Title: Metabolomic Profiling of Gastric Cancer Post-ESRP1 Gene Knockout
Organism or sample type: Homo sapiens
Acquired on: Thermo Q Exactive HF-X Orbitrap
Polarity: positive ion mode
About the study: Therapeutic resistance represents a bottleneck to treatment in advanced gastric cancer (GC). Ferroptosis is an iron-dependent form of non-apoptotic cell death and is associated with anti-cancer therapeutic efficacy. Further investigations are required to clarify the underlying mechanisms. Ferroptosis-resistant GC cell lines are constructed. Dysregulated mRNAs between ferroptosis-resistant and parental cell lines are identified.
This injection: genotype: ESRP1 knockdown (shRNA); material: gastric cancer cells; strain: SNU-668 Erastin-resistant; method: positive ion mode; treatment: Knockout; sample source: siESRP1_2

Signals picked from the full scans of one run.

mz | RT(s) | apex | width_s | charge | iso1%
371.208 | 151 | 1.1e6 | 4 | - | -
231.170 | 151 | 2.6e6 | 3 | - | -
384.114 | 151 | 2.6e6 | 3 | - | -
84.095 | 151 | 1.4e6 | 2 | - | -
252.072 | 151 | 9.6e5 | 3 | - | -
373.207 | 151 | 8.9e5 | 5 | - | -
114.074 | 152 | 8.9e6 | 10 | - | -
419.705 | 152 | 5.3e6 | 3 | 2 | 46
83.038 | 152 | 4.2e6 | 23 | - | -
370.873 | 152 | 3.3e6 | 5 | - | -
304.150 | 152 | 1.5e6 | 3 | - | -
375.678 | 152 | 1.4e6 | 2 | 2 | 39
364.535 | 152 | 1.3e6 | 5 | 3 | 59
349.517 | 152 | 8.3e5 | 5 | 3 | 79
722.957 | 152 | 7.6e5 | 4 | - | -
83.536 | 152 | 4.5e6 | 4 | - | -
82.014 | 152 | 4.3e6 | 2 | - | -
95.049 | 152 | 1.2e6 | 3 | - | -
382.687 | 153 | 7.8e5 | 3 | - | -
375.187 | 154 | 9.5e6 | 4 | 2 | 35
125.112 | 154 | 3.6e6 | 15 | - | -
346.676 | 154 | 3.2e6 | 3 | 2 | 33
344.181 | 154 | 1.4e6 | 4 | 1 | 26
334.160 | 154 | 1.1e6 | 7 | - | -
88.076 | 154 | 5.7e6 | 3 | - | -
276.180 | 154 | 3.9e6 | 3 | 1 | 13
73.532 | 155 | 6.6e6 | 19 | - | -
83.536 | 155 | 4.2e6 | 3 | - | -
312.191 | 155 | 1.3e6 | 6 | - | -
365.191 | 155 | 8.6e5 | 2 | - | -
102.092 | 155 | 8.1e6 | 7 | - | -
176.074 | 155 | 3.3e6 | 6 | - | -
246.144 | 155 | 2.8e6 | 4 | - | -
229.154 | 156 | 6.7e6 | 12 | - | -
241.154 | 156 | 2.1e6 | 10 | - | -
330.167 | 156 | 1.8e6 | 4 | 2 | 26
333.171 | 156 | 8.8e5 | 2 | - | -
84.095 | 157 | 1.3e6 | 2 | - | -
83.069 | 157 | 1.1e6 | 36 | - | -
253.118 | 157 | 9.4e5 | 3 | - | -
146.117 | 157 | 9.3e6 | 4 | 1 | 8
280.128 | 157 | 2.0e6 | 4 | 1 | 19
358.196 | 157 | 1.4e6 | 4 | - | -
84.066 | 157 | 1.4e6 | 3 | - | -
82.014 | 157 | 4.7e6 | 2 | - | -
84.096 | 158 | 1.4e6 | 2 | - | -
308.686 | 158 | 7.7e5 | 2 | - | -
249.157 | 158 | 3.3e6 | 5 | 1 | 13
338.134 | 158 | 2.1e6 | 3 | - | -
272.233 | 158 | 1.0e6 | 5 | - | -
276.155 | 158 | 8.8e5 | 3 | - | -
337.150 | 159 | 1.1e6 | 5 | - | -
362.155 | 159 | 7.8e5 | 4 | - | -
123.040 | 159 | 6.1e6 | 17 | 1 | 13
327.841 | 159 | 2.3e6 | 3 | 3 | 54
231.170 | 159 | 2.1e6 | 4 | - | -
102.034 | 159 | 1.1e6 | 34 | - | -
160.082 | 159 | 1.0e6 | 14 | - | -
491.259 | 159 | 9.9e5 | 4 | 2 | 59
101.025 | 159 | 8.6e5 | 7 | - | -
83.038 | 160 | 5.1e6 | 12 | - | -
239.148 | 160 | 8.8e5 | 5 | - | -
401.226 | 160 | 7.6e5 | 4 | - | -
103.112 | 160 | 7.4e6 | 10 | - | -
223.107 | 160 | 3.1e6 | 4 | 1 | 18
94.546 | 160 | 2.3e6 | 10 | - | -
330.201 | 160 | 1.7e6 | 4 | - | -
95.049 | 160 | 1.3e6 | 8 | - | -
365.181 | 161 | 2.4e6 | 3 | 2 | 34
149.048 | 161 | 7.7e5 | 16 | - | -
170.060 | 161 | 5.8e6 | 4 | 1 | 11
160.076 | 161 | 2.2e6 | 4 | - | -
206.094 | 161 | 1.7e6 | 3 | - | -
152.039 | 161 | 1.0e6 | 23 | - | -
407.170 | 161 | 9.4e5 | 2 | - | -
141.051 | 161 | 8.2e5 | 32 | - | -
341.135 | 161 | 7.7e5 | 2 | - | -
117.070 | 161 | 7.7e5 | 3 | - | -
159.091 | 162 | 1.4e7 | 4 | 1 | 10
130.065 | 162 | 1.2e7 | 4 | 1 | 12
132.081 | 162 | 6.8e6 | 4 | 1 | 12
143.073 | 162 | 3.7e6 | 3 | - | -
273.071 | 162 | 3.2e6 | 3 | 1 | 20
142.065 | 162 | 2.0e6 | 4 | - | -
463.227 | 162 | 1.9e6 | 3 | - | -
221.092 | 162 | 1.8e6 | 3 | - | -
363.160 | 162 | 1.6e6 | 3 | - | -
157.076 | 162 | 1.3e6 | 3 | - | -
409.186 | 162 | 9.7e5 | 3 | - | -
189.068 | 162 | 8.3e5 | 3 | - | -
115.054 | 162 | 2.1e6 | 4 | - | -
464.212 | 162 | 9.2e5 | 2 | - | -
83.015 | 162 | 7.7e5 | 36 | - | -
361.153 | 163 | 1.1e6 | 2 | - | -
280.162 | 163 | 1.1e6 | 3 | - | -
227.078 | 163 | 3.0e6 | 5 | - | -
136.062 | 164 | 3.6e6 | 4 | - | -
332.181 | 164 | 1.9e6 | 6 | - | -
155.039 | 164 | 5.3e6 | 4 | - | -
95.049 | 164 | 4.8e6 | 6 | - | -
165.010 | 164 | 4.7e6 | 4 | - | -
182.036 | 164 | 1.9e6 | 5 | - | -
139.031 | 164 | 1.9e6 | 4 | - | -
469.058 | 164 | 1.4e6 | 4 | - | -
113.015 | 164 | 1.3e6 | 4 | - | -
268.021 | 164 | 8.8e6 | 4 | 1 | 20
202.035 | 164 | 6.5e6 | 4 | - | -
183.021 | 164 | 4.7e6 | 3 | - | -
156.031 | 164 | 3.5e6 | 4 | - | -
202.029 | 164 | 3.4e6 | 2 | - | -
286.032 | 164 | 3.3e6 | 5 | - | -
103.054 | 164 | 3.1e6 | 2 | - | -
620.095 | 164 | 3.1e6 | 2 | - | -
156.002 | 164 | 3.0e6 | 3 | - | -
125.015 | 164 | 2.9e6 | 4 | - | -
421.055 | 164 | 2.5e6 | 3 | - | -
328.079 | 164 | 2.2e6 | 2 | - | -
77.040 | 164 | 2.2e6 | 3 | - | -
202.033 | 165 | 7.2e6 | 4 | - | -
222.029 | 165 | 6.0e6 | 4 | - | -
313.130 | 165 | 3.7e6 | 5 | - | -
102.047 | 165 | 3.5e6 | 3 | - | -
622.093 | 165 | 3.5e6 | 3 | - | -
138.023 | 165 | 3.1e6 | 5 | - | -
104.050 | 165 | 3.1e6 | 5 | - | -
391.107 | 165 | 2.8e6 | 3 | - | -
224.026 | 165 | 2.7e6 | 3 | - | -
389.202 | 165 | 2.5e6 | 4 | - | -
214.050 | 165 | 2.4e6 | 5 | - | -
199.302 | 165 | 2.0e6 | 4 | - | -
200.796 | 165 | 2.0e6 | 3 | - | -
177.091 | 165 | 1.8e6 | 21 | - | -
157.036 | 165 | 1.7e6 | 5 | - | -
167.007 | 165 | 1.7e6 | 5 | - | -
283.999 | 165 | 1.5e6 | 5 | - | -
127.012 | 165 | 1.4e6 | 4 | - | -
101.039 | 165 | 1.4e6 | 5 | - | -
156.074 | 165 | 2.5e6 | 4 | - | -
309.048 | 165 | 2.5e6 | 4 | - | -
155.026 | 165 | 2.2e6 | 4 | - | -
185.018 | 165 | 1.7e6 | 4 | - | -
303.053 | 165 | 1.4e6 | 5 | - | -
80.145 | 165 | 1.1e6 | 4 | - | -
144.065 | 166 | 4.3e6 | 3 | - | -
335.105 | 166 | 2.9e6 | 5 | - | -
348.176 | 166 | 1.9e6 | 7 | - | -
89.039 | 166 | 1.9e6 | 5 | - | -
103.112 | 166 | 9.7e6 | 20 | - | -
192.069 | 166 | 5.7e6 | 4 | - | -
261.126 | 166 | 2.2e6 | 4 | - | -
112.006 | 166 | 2.1e6 | 26 | - | -
280.128 | 166 | 1.3e6 | 4 | - | -
281.113 | 167 | 1.4e7 | 4 | 1 | 15
129.127 | 167 | 1.1e6 | 4 | - | -
70.013 | 167 | 1.1e6 | 10 | - | -
114.113 | 167 | 1.0e6 | 2 | - | -
91.058 | 167 | 3.8e6 | 3 | - | -
114.069 | 167 | 1.4e6 | 2 | - | -
114.087 | 167 | 1.3e6 | 3 | - | -
99.081 | 167 | 9.7e5 | 39 | - | -
247.128 | 167 | 8.7e5 | 7 | - | -
115.095 | 168 | 1.2e7 | 5 | - | -
96.081 | 168 | 1.0e6 | 7 | - | -
414.233 | 168 | 9.5e5 | 3 | - | -
241.154 | 168 | 7.9e5 | 6 | - | -
153.127 | 168 | 7.7e5 | 5 | - | -
376.170 | 168 | 2.0e6 | 6 | - | -
382.195 | 168 | 1.6e6 | 3 | - | -
200.023 | 169 | 9.0e5 | 2 | - | -
215.164 | 169 | 8.9e5 | 46 | - | -
397.177 | 169 | 7.9e5 | 3 | - | -
110.009 | 169 | 1.1e7 | 9 | - | -
114.073 | 169 | 9.6e6 | 13 | - | -
412.206 | 169 | 8.7e5 | 4 | - | -
102.092 | 170 | 9.7e6 | 19 | - | -
471.748 | 170 | 1.3e6 | 2 | - | -
159.969 | 170 | 1.2e6 | 7 | - | -
81.070 | 170 | 2.7e6 | 25 | - | -
393.969 | 170 | 1.6e6 | 5 | - | -
272.233 | 170 | 9.3e5 | 8 | - | -
368.144 | 170 | 9.3e5 | 6 | - | -
237.123 | 170 | 8.1e5 | 3 | - | -
228.178 | 170 | 4.8e6 | 13 | - | -
199.992 | 170 | 1.7e6 | 3 | - | -
98.984 | 170 | 9.9e5 | 95 | - | -
525.625 | 170 | 9.6e5 | 4 | - | -
101.060 | 170 | 8.3e5 | 35 | - | -
185.133 | 170 | 7.9e5 | 3 | - | -
113.964 | 171 | 1.7e6 | 63 | - | -
314.207 | 171 | 8.2e5 | 4 | - | -
447.988 | 171 | 1.9e6 | 5 | 2 | 48
283.175 | 171 | 1.1e6 | 5 | - | -
158.096 | 171 | 1.0e6 | 8 | - | -
362.191 | 171 | 9.7e5 | 7 | - | -
300.201 | 171 | 9.3e5 | 3 | - | -
184.084 | 171 | 8.3e5 | 25 | - | -
180.102 | 172 | 1.2e7 | 3 | 1 | 11
114.074 | 172 | 1.0e7 | 4 | - | -
480.776 | 172 | 2.0e6 | 3 | 2 | 44
209.164 | 172 | 1.7e6 | 16 | - | -
